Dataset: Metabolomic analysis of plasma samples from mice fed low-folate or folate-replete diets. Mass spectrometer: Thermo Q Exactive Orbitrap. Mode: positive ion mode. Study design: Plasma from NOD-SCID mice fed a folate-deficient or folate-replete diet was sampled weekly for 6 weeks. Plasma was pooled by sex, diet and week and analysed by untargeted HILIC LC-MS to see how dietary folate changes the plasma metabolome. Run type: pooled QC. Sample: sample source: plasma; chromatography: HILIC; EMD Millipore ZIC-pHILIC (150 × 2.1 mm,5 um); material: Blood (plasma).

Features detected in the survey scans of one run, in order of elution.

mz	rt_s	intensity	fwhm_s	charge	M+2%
853.304	510	3.4e5	9	-	-
889.931	510	3.4e5	16	-	-
707.464	510	2.8e5	8	-	-
683.269	510	2.6e5	7	-	-
383.203	510	1.8e5	11	-	-
248.170	510	1.6e5	15	-	-
743.038	510	1.5e5	8	-	-
369.351	510	1.4e5	18	-	-
90.055	511	7.2e5	11	-	-
262.128	511	5.8e5	9	-	-
750.345	511	3.8e5	12	-	-
890.130	511	3.7e5	15	-	-
176.128	511	3.2e5	11	-	-
188.103	511	2.6e5	13	-	-
853.621	511	2.5e5	23	-	-
929.300	511	2.4e5	7	-	-
233.063	511	2.0e5	7	-	-
782.991	511	1.9e5	7	-	-
168.138	511	1.5e5	15	-	-
134.081	513	8.0e5	12	-	-
148.097	513	7.4e5	12	-	-
744.584	513	5.1e5	27	-	-
803.407	513	3.5e5	15	-	-
681.992	513	2.9e5	11	-	-
874.871	513	2.7e5	9	-	-
212.080	513	2.6e5	11	-	-
219.027	513	2.5e5	14	-	-
257.149	513	1.8e5	8	-	-
327.008	513	1.6e5	39	-	-
781.861	514	5.7e5	14	-	-
782.883	514	4.1e5	25	-	-
683.133	514	3.6e5	11	-	-
781.963	514	2.0e5	13	-	-
193.134	514	1.6e5	18	-	-
361.172	514	1.6e5	9	-	-
669.179	515	4.5e5	11	-	-
168.069	515	4.1e5	84	-	-
212.109	515	3.1e5	20	-	-
829.117	515	2.7e5	16	-	-
782.063	515	2.4e5	11	-	-
124.897	515	1.9e5	8	-	-
126.895	515	1.9e5	7	-	-
400.244	515	1.7e5	16	-	-
109.101	515	1.5e5	13	-	-
154.098	515	1.5e5	6	-	-
163.060	516	7.1e5	16	-	-
744.535	516	3.5e5	14	-	-
750.440	516	3.4e5	6	-	-
205.118	516	3.4e5	16	-	-
744.775	516	3.1e5	20	-	-
781.913	516	2.9e5	15	-	-
247.140	516	2.8e5	9	-	-
823.277	516	2.4e5	11	-	-
295.129	516	2.4e5	11	-	-
385.003	516	1.9e5	9	-	-
844.310	516	1.9e5	8	-	-
169.036	517	2.9e5	9	-	-
652.344	517	2.6e5	9	-	-
714.423	517	2.3e5	15	-	-
929.426	517	2.2e5	12	-	-
80.948	517	2.1e5	13	-	-
322.106	517	2.0e5	8	-	-
146.081	517	1.5e5	14	-	-
836.608	517	1.5e5	8	-	-
313.983	518	4.6e5	9	-	-
787.664	518	3.0e5	9	-	-
248.113	518	2.9e5	12	-	-
187.108	518	2.6e5	14	-	-
716.421	518	2.5e5	8	-	-
874.636	518	2.4e5	12	-	-
789.520	518	1.7e5	7	-	-
749.845	520	2.2e5	18	-	-
872.988	520	1.8e5	8	-	-
834.773	520	1.5e5	12	-	-
824.596	520	1.4e5	12	-	-
123.055	520	1.1e5	9	-	-
380.048	521	9.4e5	9	1	-
708.467	521	2.8e5	13	-	-
714.325	521	2.4e5	11	-	-
398.058	521	2.1e5	7	-	-
744.679	521	1.8e5	6	-	-
823.120	522	3.9e5	13	-	-
826.101	522	2.5e5	19	-	-
379.051	522	2.1e5	9	-	-
713.065	523	8.8e5	9	-	-
715.062	523	8.4e5	8	-	-
711.068	523	8.1e5	8	-	-
340.047	523	7.5e5	8	-	-
446.053	523	6.9e5	8	-	-
444.056	523	6.3e5	8	-	-
717.059	523	5.0e5	7	-	-
497.059	523	4.9e5	8	-	-
501.053	523	4.8e5	8	-	-
448.050	523	4.5e5	8	-	-
709.071	523	4.1e5	8	-	-
177.043	523	4.0e5	6	-	-
179.041	523	3.6e5	8	-	-
285.046	523	3.1e5	8	-	-
342.044	523	2.8e5	7	-	-
873.827	523	2.8e5	18	-	-
391.053	523	2.7e5	8	-	-
393.050	523	2.4e5	7	-	-
719.056	523	2.4e5	7	-	-
503.051	523	2.2e5	8	-	-
338.050	524	8.2e5	9	-	-
499.056	524	5.4e5	8	-	-
336.053	524	4.9e5	8	-	-
442.059	524	2.7e5	7	-	-
287.044	524	2.5e5	6	-	-
283.049	524	2.2e5	6	-	-
276.074	524	1.8e5	6	-	-
162.076	525	9.2e5	10	-	-
490.120	525	6.3e5	10	-	-
234.097	525	5.8e5	8	-	-
822.959	525	5.3e5	13	-	-
144.066	525	5.0e5	10	-	-
127.039	525	4.5e5	7	-	-
287.129	525	4.2e5	7	-	-
97.028	525	4.1e5	7	-	-
264.108	525	2.3e5	12	-	-
256.115	525	2.2e5	5	-	-
822.907	527	5.6e5	5	-	-
823.014	527	4.1e5	13	-	-
294.135	527	2.2e5	10	-	-
834.599	528	9.0e5	55	-	-
383.115	528	7.2e5	5	-	-
494.079	528	6.9e5	6	-	-
213.094	528	6.6e5	22	-	-
323.000	528	6.3e5	5	-	-
868.458	528	6.1e5	9	-	-
274.090	528	5.8e5	6	-	-
218.150	528	5.5e5	5	-	-
304.100	528	5.4e5	5	-	-
487.181	528	4.3e5	9	-	-
219.134	528	3.7e5	3	-	-
714.520	528	3.1e5	6	-	-
130.050	528	2.3e5	13	-	-
750.294	529	8.3e5	7	-	-
759.211	529	8.2e5	5	-	-
84.044	529	6.3e5	9	-	-
406.079	529	5.4e5	12	-	-
308.114	529	5.3e5	6	-	-
710.783	529	4.2e5	9	-	-
385.003	529	4.2e5	9	-	-
853.557	529	4.0e5	12	-	-
750.442	529	2.9e5	6	-	-
602.189	530	9.1e5	10	-	-
782.012	531	5.1e5	8	-	-
797.115	531	4.5e5	7	-	-
367.164	531	4.1e5	13	-	-
259.025	531	4.0e5	7	-	-
874.811	532	8.4e5	8	-	-
822.855	532	7.1e5	13	-	-
750.099	532	6.5e5	8	-	-
82.052	532	4.5e5	21	-	-
93.045	532	4.4e5	17	-	-
744.821	533	5.7e5	21	-	-
117.076	533	5.4e5	18	-	-
420.318	533	3.5e5	16	-	-
259.107	535	9.1e5	15	-	-
258.220	535	7.7e5	13	-	-
714.278	535	6.0e5	7	-	-
361.087	535	5.4e5	12	-	-
744.630	536	9.8e5	10	-	-
873.275	536	8.0e5	12	-	-
714.422	536	7.2e5	8	-	-
156.025	536	6.1e5	12	-	-
111.068	536	4.0e5	13	-	-
86.096	536	3.0e5	10	-	-
744.439	537	1.1e6	10	-	-
187.070	537	9.9e5	13	-	-
468.141	537	8.7e5	9	-	-
781.811	537	7.6e5	9	-	-
72.055	537	7.3e5	6	-	-
284.106	537	7.2e5	16	-	-
787.910	537	6.6e5	20	-	-
445.162	537	6.5e5	16	-	-
221.018	537	6.5e5	6	-	-
98.984	537	4.4e5	8	-	-
194.117	537	3.1e5	7	-	-
681.993	538	1.0e6	13	-	-
749.992	538	6.9e5	21	-	-
87.079	538	6.7e5	8	-	-
135.096	538	4.5e5	8	-	-
392.287	538	4.1e5	663	-	-
165.113	538	3.5e5	109	-	-
112.087	539	8.6e5	117	-	-
132.094	539	8.3e5	9	-	-
115.050	539	5.5e5	9	-	-
751.393	539	5.0e5	8	-	-
125.000	540	1.0e6	5	-	-
781.661	540	8.0e5	20	-	-
759.344	540	7.9e5	5	-	-
747.244	540	7.0e5	10	-	-
790.888	540	6.4e5	15	-	-
156.025	540	4.2e5	14	-	-
83.060	542	9.8e5	25	-	-
744.535	542	7.7e5	28	-	-
789.618	542	6.6e5	9	-	-
327.140	542	4.7e5	16	-	-
165.081	542	4.1e5	22	-	-
114.055	542	4.0e5	9	-	-
136.048	542	4.0e5	10	-	-
374.091	543	4.3e5	7	-	-
781.712	544	1.0e6	6	-	-
750.295	544	9.5e5	14	-	-
156.084	544	8.2e5	22	-	-
675.137	544	5.7e5	8	-	-
385.003	544	5.5e5	21	-	-
457.171	544	4.3e5	6	-	-
95.060	545	1.0e6	120	-	-
156.070	545	8.9e5	13	-	-
252.078	545	7.4e5	8	-	-
682.086	545	6.9e5	7	-	-
186.106	545	6.5e5	12	-	-
212.084	545	6.1e5	10	-	-
797.017	545	5.9e5	9	-	-
406.079	545	5.8e5	12	-	-
708.181	545	5.6e5	25	-	-
868.455	545	4.0e5	9	-	-
191.103	545	3.7e5	7	-	-
228.196	545	3.0e5	15	-	-
468.082	545	2.5e5	8	-	-
156.071	546	6.4e5	6	-	-
708.323	546	6.3e5	8	-	-
789.307	546	4.3e5	13	-	-
919.663	546	4.1e5	10	-	-
435.057	546	3.9e5	10	-	-
495.075	547	8.2e5	12	-	-
783.570	547	7.3e5	16	-	-
785.586	547	6.1e5	32	-	-
762.588	547	5.1e5	14	-	-
212.106	547	4.6e5	12	-	-
807.571	547	4.3e5	38	-	-
968.248	547	3.1e5	7	-	-
469.079	548	1.0e6	17	-	-
323.000	548	6.6e5	10	-	-
247.129	548	6.5e5	9	-	-
383.115	548	6.2e5	13	-	-
219.027	548	6.0e5	9	-	-
212.085	548	5.5e5	20	-	-
494.079	548	4.1e5	10	-	-
487.089	548	3.7e5	7	-	-
579.151	548	2.9e5	7	-	-
178.134	550	1.0e6	57	-	-
812.613	550	7.0e5	41	-	-
750.392	550	5.5e5	12	-	-
162.076	550	5.1e5	9	-	-
221.063	550	4.7e5	8	-	-
419.080	550	3.1e5	7	-	-
751.492	550	2.8e5	6	-	-
301.074	551	8.2e5	10	-	-
323.095	551	4.9e5	9	-	-
653.563	551	4.4e5	7	-	-
249.144	551	3.5e5	7	-	-
683.176	551	3.5e5	7	-	-
302.134	551	3.5e5	8	-	-
744.726	552	4.2e5	17	-	-
787.862	552	4.2e5	8	-	-
970.364	552	3.9e5	10	-	-
85.028	552	3.8e5	25	-	-
293.705	552	3.0e5	8	-	-
194.118	552	3.0e5	157	-	-
291.118	552	2.9e5	7	-	-
744.584	553	1.0e6	31	-	-
968.807	553	5.2e5	17	-	-
787.665	553	3.5e5	8	-	-
345.077	553	2.8e5	7	-	-
968.585	554	7.5e5	22	-	-
970.476	554	5.4e5	15	-	-
875.235	554	3.7e5	10	-	-
834.715	554	3.2e5	9	-	-
357.107	555	8.6e5	7	-	-
823.013	555	6.7e5	14	-	-
144.066	555	4.7e5	20	-	-
968.362	555	4.1e5	8	-	-
791.308	555	2.7e5	8	-	-
191.040	557	1.0e6	7	-	-
154.100	557	3.6e5	8	-	-
170.092	557	3.2e5	63	-	-
130.056	558	8.3e5	15	-	-
130.091	558	5.6e5	15	-	-
652.430	558	5.2e5	16	-	-
194.085	558	5.1e5	101	-	-
750.146	558	4.6e5	12	3	-
286.151	558	4.2e5	10	-	-
744.774	559	9.9e5	5	-	-
968.695	559	6.4e5	12	-	-
110.027	559	6.2e5	13	-	-
868.568	559	5.3e5	8	-	-
829.277	559	5.2e5	10	-	-
315.115	559	4.9e5	7	-	-
708.180	559	4.9e5	7	-	-
968.472	559	4.8e5	19	-	-
315.127	559	4.7e5	5	-	-
161.092	559	3.5e5	9	-	-
708.278	559	3.1e5	12	-	-
147.123	560	1.1e6	10	-	-
750.200	560	9.9e5	7	-	-
311.123	560	9.9e5	14	-	-
177.123	560	6.6e5	14	-	-
716.329	560	5.3e5	16	-	-
790.622	560	4.3e5	9	-	-
316.054	560	4.2e5	6	-	-
147.095	560	3.8e5	12	-	-
744.824	560	3.8e5	21	-	-
433.331	560	2.6e5	79	-	-
744.869	561	6.7e5	15	-	-
681.947	561	6.2e5	8	-	-
147.087	561	3.5e5	10	-	-
653.648	561	3.1e5	8	-	-
152.128	561	2.7e5	21	-	-
131.047	562	9.8e5	15	-	-
147.029	562	9.1e5	14	-	-
293.145	562	7.8e5	9	-	-
970.699	562	5.4e5	17	-	-
420.015	562	3.8e5	16	-	-
716.240	562	3.4e5	12	-	-
358.164	564	9.4e5	15	-	-
681.765	564	5.8e5	10	-	-
710.921	564	5.2e5	19	-	-
788.113	564	4.5e5	10	-	-
225.054	564	3.8e5	17	-	-
522.120	565	5.8e5	7	-	-
108.011	566	6.2e5	13	-	-
708.229	566	4.5e5	9	-	-
795.057	566	3.5e5	12	-	-
192.168	566	3.3e5	93	-	-
117.091	567	8.1e5	292	-	-
715.710	567	5.6e5	10	-	-
127.021	567	3.0e5	10	-	-
161.128	567	2.6e5	16	-	-
207.124	567	2.1e5	22	-	-
360.150	568	5.9e5	12	-	-
501.066	568	5.0e5	9	-	-
338.155	568	4.2e5	9	-	-
749.941	568	3.3e5	10	-	-
376.051	568	2.4e5	7	-	-
145.050	568	2.3e5	11	-	-
773.075	569	1.0e6	10	1	-
167.048	569	6.2e5	13	-	-
626.079	569	4.9e5	8	-	-
202.180	569	2.5e5	84	-	-
189.113	569	2.4e5	81	-	-
109.076	569	1.9e5	22	-	-
809.584	569	1.8e5	29	-	-
523.048	571	9.8e5	13	-	-
398.033	571	8.3e5	15	-	-
87.055	571	7.1e5	12	-	-
681.858	571	5.1e5	9	-	-
273.018	571	3.9e5	12	-	-
158.154	571	3.3e5	48	-	-
116.034	571	2.7e5	8	-	-
803.464	571	2.6e5	9	-	-
744.391	571	1.8e5	6	-	-
126.103	572	9.3e5	48	-	-
268.103	572	2.9e5	9	-	-
576.192	572	2.4e5	15	-	-
381.079	572	2.4e5	13	-	-
782.674	572	2.3e5	6	-	-
130.159	572	2.0e5	72	-	-
750.297	573	4.8e5	19	-	-
295.096	573	3.6e5	9	-	-
219.134	574	4.3e5	13	-	-
750.391	574	4.1e5	6	-	-
968.806	574	3.5e5	11	-	-
484.106	574	2.2e5	6	-	-
248.170	574	1.8e5	22	-	-
781.814	575	3.6e5	15	-	-
751.545	575	3.0e5	12	-	-
288.119	575	2.3e5	13	-	-
212.106	576	4.6e5	83	-	-
86.060	576	2.5e5	71	-	-
212.014	576	2.2e5	13	-	-
316.982	576	2.2e5	9	-	-
307.026	576	2.0e5	13	-	-
178.059	576	1.7e5	8	-	-
317.095	576	1.6e5	6	-	-
385.003	576	1.6e5	7	-	-
234.145	576	1.5e5	6	-	-
290.085	576	1.4e5	12	-	-
156.083	576	1.4e5	9	-	-
618.181	576	1.2e5	15	-	-
104.071	578	7.7e5	27	-	-
716.284	578	5.1e5	13	-	-
226.116	578	3.7e5	13	-	-
242.125	578	2.8e5	16	-	-
100.076	578	2.3e5	40	-	-
203.114	578	2.1e5	9	-	-
823.013	578	1.8e5	6	-	-
150.121	578	1.4e5	16	-	-
123.055	578	1.3e5	12	-	-
708.421	579	2.6e5	9	-	-
710.921	579	2.1e5	6	-	-
212.054	580	2.1e5	6	-	-
144.066	580	1.6e5	11	-	-
708.229	581	4.5e5	12	-	-
190.071	581	3.9e5	11	-	-
744.584	581	3.6e5	23	-	-
236.073	581	3.1e5	19	-	-
